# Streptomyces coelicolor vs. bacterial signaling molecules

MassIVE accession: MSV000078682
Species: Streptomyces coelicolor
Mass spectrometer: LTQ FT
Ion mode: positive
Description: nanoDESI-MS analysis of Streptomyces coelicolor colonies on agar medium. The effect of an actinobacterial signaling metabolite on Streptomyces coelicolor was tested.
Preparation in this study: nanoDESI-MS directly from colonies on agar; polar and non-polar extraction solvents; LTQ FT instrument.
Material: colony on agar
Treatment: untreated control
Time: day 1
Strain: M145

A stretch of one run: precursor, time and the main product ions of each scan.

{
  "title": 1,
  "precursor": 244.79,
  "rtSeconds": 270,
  "mz": [119.92, 146.92, 170.99, 181.02, 183.99, 185.05, 198.09, 199.15, 200.06, 216.10, 217.02, 226.03, 227.01, 227.96, 234.90, 235.97],
  "intensity": [124, 168, 73, 242, 43, 137, 49, 60, 56, 60, 232, 735, 1000, 103, 105, 45]
}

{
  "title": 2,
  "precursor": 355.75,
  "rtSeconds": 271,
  "mz": [147.19, 226.09, 249.09, 266.95, 284.94, 287.03, 292.16, 294.98, 295.87, 298.18, 309.04, 311.13, 325.19, 327.26, 333.76, 337.04, 338.16, 339.16, 345.63],
  "intensity": [136, 75, 40, 147, 214, 82, 54, 100, 95, 76, 89, 148, 80, 42, 60, 1000, 557, 65, 111]
}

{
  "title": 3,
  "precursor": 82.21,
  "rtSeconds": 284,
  "mz": [60.85, 69.78, 78.72],
  "intensity": [289, 1000, 553]
}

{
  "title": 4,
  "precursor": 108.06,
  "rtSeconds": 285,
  "mz": [58.75, 60.89, 66.98, 78.80, 79.92, 80.92, 86.44, 90.92, 92.85, 95.67, 96.32, 96.84, 98.41, 104.82],
  "intensity": [88, 117, 88, 1000, 58, 354, 90, 726, 542, 107, 75, 129, 89, 186]
}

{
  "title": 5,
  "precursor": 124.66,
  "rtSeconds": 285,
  "mz": [54.93, 68.92, 73.92, 78.84, 80.79, 81.93, 82.89, 83.87, 95.00, 95.94, 96.85, 100.86, 104.00, 106.00, 106.91, 107.92, 110.69, 111.69, 112.70, 113.42, 114.44, 115.44, 118.80, 121.15, 121.80, 122.35],
  "intensity": [41, 94, 56, 94, 348, 209, 372, 70, 47, 146, 327, 153, 104, 192, 862, 56, 61, 207, 1000, 187, 190, 120, 68, 94, 226, 80]
}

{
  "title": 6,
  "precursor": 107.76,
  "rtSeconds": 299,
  "mz": [59.87, 60.90, 78.82, 79.91, 88.83, 90.86, 91.78, 92.99, 95.56, 96.41],
  "intensity": [42, 151, 1000, 92, 856, 368, 87, 750, 125, 43]
}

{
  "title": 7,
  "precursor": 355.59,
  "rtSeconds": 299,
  "mz": [130.06, 201.16, 208.01, 264.36, 265.07, 267.05, 285.01, 292.11, 298.15, 311.07, 312.32, 336.15, 337.04, 338.06, 339.03],
  "intensity": [41, 54, 219, 47, 48, 115, 138, 100, 108, 58, 45, 66, 1000, 511, 86]
}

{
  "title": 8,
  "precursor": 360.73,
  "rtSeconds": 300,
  "mz": [162.82, 213.95, 245.04, 291.83, 324.94, 341.97, 343.11],
  "intensity": [78, 620, 116, 56, 1000, 125, 185]
}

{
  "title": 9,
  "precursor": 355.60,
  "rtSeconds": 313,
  "mz": [164.81, 192.10, 266.93, 284.97, 286.94, 298.16, 309.14, 310.97, 319.11, 336.25, 337.02, 338.11],
  "intensity": [50, 45, 121, 137, 79, 42, 52, 82, 59, 102, 1000, 335]
}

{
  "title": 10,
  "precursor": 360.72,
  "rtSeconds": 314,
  "mz": [155.99, 213.97, 245.10, 291.88, 325.00, 342.01, 343.03, 343.84],
  "intensity": [87, 559, 57, 75, 1000, 153, 182, 41]
}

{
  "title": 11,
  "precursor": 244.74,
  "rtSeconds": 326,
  "mz": [114.99, 118.00, 119.89, 128.87, 146.96, 170.88, 175.87, 176.89, 181.04, 185.01, 198.08, 200.01, 216.03, 217.03, 226.05, 227.05, 228.10],
  "intensity": [100, 67, 109, 49, 292, 114, 118, 83, 223, 102, 79, 121, 61, 253, 950, 1000, 92]
}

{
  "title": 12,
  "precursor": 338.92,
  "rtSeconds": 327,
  "mz": [184.04, 191.06, 198.11, 212.13, 226.16, 240.16, 254.17, 268.26, 282.29, 303.29, 304.30, 321.22, 322.21],
  "intensity": [43, 82, 54, 58, 59, 63, 64, 62, 42, 514, 98, 1000, 164]
}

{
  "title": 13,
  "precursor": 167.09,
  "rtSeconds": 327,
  "mz": [73.81, 74.82, 119.94, 120.96, 125.86, 130.85, 147.83, 148.88, 150.02],
  "intensity": [130, 545, 1000, 117, 344, 43, 100, 490, 41]
}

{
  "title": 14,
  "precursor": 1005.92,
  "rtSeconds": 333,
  "mz": [663.19, 797.18, 813.09, 831.09, 835.09, 868.95, 885.36, 887.18, 893.42, 894.91, 895.50, 922.78, 924.05, 927.00, 931.51, 935.82, 936.68, 941.09, 949.04, 958.10, 958.85, 960.01, 965.18, 967.09, 969.77, 971.55, 972.50, 978.82, 981.49, 982.78, 983.82, 986.27, 986.94, 988.07, 989.26],
  "intensity": [562, 61, 55, 55, 58, 119, 53, 52, 137, 61, 116, 128, 110, 65, 255, 56, 114, 75, 121, 273, 373, 261, 52, 64, 164, 51, 160, 56, 1000, 445, 55, 234, 721, 659, 278]
}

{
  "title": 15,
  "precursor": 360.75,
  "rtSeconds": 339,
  "mz": [213.90, 244.70, 291.93, 325.05, 342.15, 343.08],
  "intensity": [690, 42, 58, 1000, 160, 205]
}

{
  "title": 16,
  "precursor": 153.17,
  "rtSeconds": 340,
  "mz": [68.86, 70.78, 80.88, 82.89, 92.89, 94.84, 96.92, 106.95, 107.90, 108.87, 109.85, 110.86, 111.83, 123.95, 124.95, 127.85, 128.82, 129.88, 131.67, 133.95, 134.93, 135.92, 140.51],
  "intensity": [50, 81, 127, 61, 177, 178, 53, 201, 138, 245, 258, 948, 473, 77, 172, 47, 266, 185, 63, 199, 1000, 73, 196]
}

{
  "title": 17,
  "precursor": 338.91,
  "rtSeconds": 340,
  "mz": [163.06, 191.04, 198.17, 212.10, 226.15, 240.19, 254.27, 268.25, 282.22, 303.24, 304.28, 321.28, 322.24],
  "intensity": [40, 82, 43, 60, 71, 61, 69, 66, 49, 488, 104, 1000, 154]
}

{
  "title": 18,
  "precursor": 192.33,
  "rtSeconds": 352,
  "mz": [118.90, 124.80, 151.83, 163.99, 173.00, 173.91, 174.94],
  "intensity": [66, 67, 42, 66, 466, 1000, 297]
}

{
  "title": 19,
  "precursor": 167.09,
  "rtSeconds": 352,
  "mz": [73.78, 74.79, 119.90, 120.91, 125.84, 130.83, 143.76, 147.91, 148.88],
  "intensity": [138, 547, 1000, 102, 408, 45, 41, 118, 544]
}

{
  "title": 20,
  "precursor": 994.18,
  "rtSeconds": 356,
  "mz": [375.18, 475.27, 541.36, 810.24, 811.00, 813.32, 814.27, 832.23, 833.22, 864.14, 865.14, 902.55, 904.09, 908.73, 919.45, 920.73, 924.47, 925.14, 928.40, 935.50, 947.04, 947.63, 948.19, 948.73, 951.61, 953.00, 958.82, 963.27, 966.47, 969.54, 970.62, 971.68, 974.63, 975.16, 976.05, 977.18],
  "intensity": [55, 166, 52, 129, 51, 95, 54, 143, 115, 140, 127, 47, 47, 52, 56, 55, 259, 122, 119, 115, 371, 231, 287, 152, 396, 60, 154, 49, 269, 284, 1000, 112, 845, 218, 94, 52]
}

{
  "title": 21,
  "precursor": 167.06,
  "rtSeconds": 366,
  "mz": [73.83, 74.81, 119.93, 120.94, 125.82, 130.87, 143.66, 147.83, 148.91, 149.88],
  "intensity": [147, 552, 1000, 113, 511, 42, 41, 122, 529, 45]
}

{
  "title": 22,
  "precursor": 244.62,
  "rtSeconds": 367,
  "mz": [114.90, 119.88, 146.98, 170.88, 174.84, 175.89, 176.87, 181.08, 185.02, 198.07, 200.10, 202.90, 216.00, 217.03, 226.09, 227.02, 228.11],
  "intensity": [57, 84, 242, 114, 58, 94, 45, 112, 50, 47, 76, 46, 59, 177, 1000, 725, 71]
}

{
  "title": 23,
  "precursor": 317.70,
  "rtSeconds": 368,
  "mz": [106.87, 139.98, 147.98, 163.10, 170.01, 187.98, 189.07, 191.12, 198.95, 200.97, 226.88, 240.19, 248.65, 249.15, 256.26, 257.03, 270.98, 271.96, 281.99, 284.18, 299.04, 300.12, 301.23, 307.48],
  "intensity": [61, 54, 96, 259, 525, 53, 46, 80, 55, 117, 47, 49, 95, 127, 560, 51, 145, 54, 43, 144, 1000, 521, 56, 62]
}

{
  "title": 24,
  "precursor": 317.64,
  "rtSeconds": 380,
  "mz": [140.06, 163.00, 170.05, 189.08, 201.18, 249.05, 256.23, 270.93, 272.28, 298.98, 299.98],
  "intensity": [46, 74, 339, 54, 45, 146, 448, 51, 66, 1000, 519]
}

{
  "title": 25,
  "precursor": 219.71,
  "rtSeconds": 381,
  "mz": [89.81, 101.98, 116.90, 118.00, 118.96, 129.98, 132.92, 144.98, 151.00, 158.98, 160.96, 163.01, 173.01, 174.96, 176.00, 176.90, 177.95, 188.86, 191.02, 196.08, 198.42, 201.00, 202.02, 203.03, 207.39, 210.06, 210.91],
  "intensity": [986, 65, 434, 145, 204, 163, 179, 91, 235, 89, 183, 45, 207, 75, 603, 195, 60, 43, 155, 45, 128, 1000, 666, 234, 82, 45, 69]
}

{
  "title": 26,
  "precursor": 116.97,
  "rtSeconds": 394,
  "mz": [57.79, 58.83, 69.81, 99.92],
  "intensity": [1000, 976, 278, 42]
}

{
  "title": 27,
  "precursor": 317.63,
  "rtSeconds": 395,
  "mz": [106.87, 163.01, 169.90, 201.10, 202.03, 235.47, 248.09, 249.08, 256.17, 260.16, 271.09, 272.09, 278.91, 284.11, 298.98, 300.03],
  "intensity": [41, 150, 344, 41, 62, 40, 46, 172, 464, 46, 81, 41, 48, 64, 1000, 440]
}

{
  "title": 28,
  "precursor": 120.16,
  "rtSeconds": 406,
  "mz": [57.84, 58.83, 59.80, 71.89, 72.82, 73.79, 99.08, 101.82, 102.80, 107.74, 108.30],
  "intensity": [232, 626, 262, 47, 94, 738, 73, 1000, 99, 42, 98]
}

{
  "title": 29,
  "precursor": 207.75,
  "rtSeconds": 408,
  "mz": [110.90, 122.75, 131.01, 139.86, 147.00, 148.88, 151.06, 161.05, 163.11, 165.92, 178.46, 179.10, 181.96, 186.62, 188.98, 189.89, 191.00, 194.93, 197.83],
  "intensity": [43, 446, 126, 196, 40, 63, 75, 41, 42, 41, 53, 70, 52, 48, 404, 1000, 84, 69, 43]
}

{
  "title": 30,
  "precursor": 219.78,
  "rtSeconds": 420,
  "mz": [89.84, 102.02, 116.89, 117.91, 118.91, 123.01, 129.98, 133.00, 145.12, 147.81, 149.10, 150.83, 151.93, 158.96, 160.10, 160.98, 163.04, 165.04, 173.00, 174.03, 175.06, 176.09, 177.11, 177.89, 179.01, 184.06, 189.07, 190.75, 198.34, 199.13, 200.97, 201.96, 203.08, 207.50, 209.51, 210.27],
  "intensity": [836, 70, 396, 162, 199, 44, 112, 251, 66, 63, 75, 914, 80, 92, 48, 179, 79, 45, 144, 53, 67, 792, 108, 52, 66, 59, 51, 185, 161, 40, 1000, 897, 520, 127, 58, 62]
}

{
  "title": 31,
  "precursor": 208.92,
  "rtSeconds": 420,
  "mz": [124.88, 139.90, 150.93, 162.98, 165.98, 179.95, 181.03, 188.60, 189.90, 190.98, 191.99, 196.19],
  "intensity": [80, 1000, 45, 45, 55, 80, 105, 52, 842, 502, 99, 41]
}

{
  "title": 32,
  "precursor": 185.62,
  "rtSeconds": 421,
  "mz": [140.81, 143.80, 157.89, 166.88, 167.88, 168.95],
  "intensity": [111, 97, 50, 1000, 655, 76]
}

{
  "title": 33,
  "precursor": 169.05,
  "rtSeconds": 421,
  "mz": [84.84, 112.92, 123.94, 139.84, 141.03, 149.97],
  "intensity": [41, 222, 51, 1000, 212, 65]
}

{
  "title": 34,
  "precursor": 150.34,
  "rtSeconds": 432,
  "mz": [101.89, 102.88, 103.90, 105.73, 109.86, 120.93, 127.75, 129.88, 130.89, 131.91, 132.90, 137.90],
  "intensity": [79, 145, 305, 45, 159, 53, 46, 120, 1000, 542, 958, 51]
}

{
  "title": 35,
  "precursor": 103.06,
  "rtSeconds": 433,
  "mz": [81.30, 81.95, 83.82, 84.85, 90.23, 90.85, 91.39, 99.07],
  "intensity": [251, 57, 122, 54, 1000, 155, 55, 64]
}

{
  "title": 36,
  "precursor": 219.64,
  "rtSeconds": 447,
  "mz": [87.83, 89.86, 90.73, 101.86, 116.87, 117.93, 119.03, 129.02, 129.87, 132.91, 149.00, 150.81, 158.99, 161.02, 162.88, 173.05, 174.07, 175.18, 175.99, 176.99, 177.82, 179.11, 183.93, 190.94, 191.87, 198.40, 199.02, 200.38, 201.02, 202.06, 203.07, 207.13, 210.08, 210.90],
  "intensity": [45, 631, 50, 76, 284, 89, 222, 45, 150, 110, 67, 653, 125, 88, 67, 308, 81, 61, 425, 109, 44, 46, 48, 99, 61, 78, 43, 138, 1000, 572, 285, 158, 64, 49]
}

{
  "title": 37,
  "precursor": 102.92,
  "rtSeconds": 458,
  "mz": [81.37, 83.81, 90.24, 90.98, 99.05],
  "intensity": [241, 111, 1000, 122, 90]
}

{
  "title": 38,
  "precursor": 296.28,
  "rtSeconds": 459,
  "mz": [119.97, 158.07, 165.89, 166.95, 207.07, 208.04, 213.98, 215.28, 225.02, 228.02, 228.88, 231.10, 236.94, 249.20, 250.16, 251.10, 252.12, 259.18, 264.89, 265.58, 266.11, 266.92, 267.98, 268.94, 272.74, 273.57, 277.01, 278.04, 279.15, 280.30, 281.52, 286.48, 287.16],
  "intensity": [41, 110, 411, 45, 52, 41, 152, 43, 81, 163, 58, 133, 40, 76, 390, 138, 80, 58, 65, 56, 549, 195, 512, 122, 190, 339, 292, 615, 140, 50, 105, 1000, 129]
}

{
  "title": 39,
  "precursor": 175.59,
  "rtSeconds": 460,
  "mz": [59.84, 111.94, 115.90, 128.86, 129.92, 130.97, 133.02, 142.99, 146.92, 157.00, 157.98, 158.92, 162.93, 166.18],
  "intensity": [117, 46, 100, 154, 145, 58, 44, 70, 86, 1000, 297, 197, 69, 110]
}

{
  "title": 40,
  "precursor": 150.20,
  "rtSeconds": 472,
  "mz": [101.88, 102.87, 103.83, 120.88, 129.84, 130.94, 131.93, 132.91],
  "intensity": [51, 142, 138, 52, 53, 1000, 247, 404]
}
